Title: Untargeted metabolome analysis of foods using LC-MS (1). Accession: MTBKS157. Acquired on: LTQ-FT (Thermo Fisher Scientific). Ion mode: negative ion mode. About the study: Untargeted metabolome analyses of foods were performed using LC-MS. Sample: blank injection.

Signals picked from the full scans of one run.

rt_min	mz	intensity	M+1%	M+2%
76.79	361.278	6.4e2	-	-
76.84	470.243	8.6e2	-	-
76.84	331.249	7.2e2	-	-
76.89	421.226	5.8e2	-	-
76.94	407.265	1.3e3	-	-
76.98	229.181	7.8e2	-	-
76.98	331.231	5.6e2	-	-
77.03	502.232	7.5e2	-	-
77.03	417.231	6.0e2	-	-
77.08	1348.942	1.5e3	-	-
77.08	613.833	1.2e3	-	-
77.08	1109.193	9.8e2	-	-
77.08	520.091	7.9e2	-	-
77.08	1365.976	7.5e2	-	-
77.08	752.566	7.0e2	-	-
77.08	395.888	6.9e2	-	-
77.08	394.608	6.6e2	-	-
77.12	453.253	6.4e2	-	-
77.17	371.226	1.8e3	-	-
77.17	518.093	1.1e3	-	-
77.17	325.220	7.1e2	-	-
77.22	341.233	1.0e3	-	-
77.22	638.066	5.5e2	-	-
77.26	552.138	1.5e3	-	-
77.26	613.869	1.4e3	-	-
77.26	690.602	1.3e3	-	-
77.26	784.447	1.2e3	-	-
77.26	375.257	1.1e3	-	-
77.26	424.990	9.7e2	-	-
77.26	394.633	9.2e2	-	-
77.31	439.219	1.0e3	-	-
77.31	747.871	6.3e2	-	-
77.31	257.212	5.1e2	-	-
77.36	239.129	9.1e2	-	-
77.36	372.228	5.8e2	-	-
77.36	285.029	5.5e2	-	-
77.41	518.093	1.2e3	-	-
77.45	271.228	1.2e3	-	-
77.45	359.262	1.1e3	-	-
77.45	394.618	9.5e2	-	-
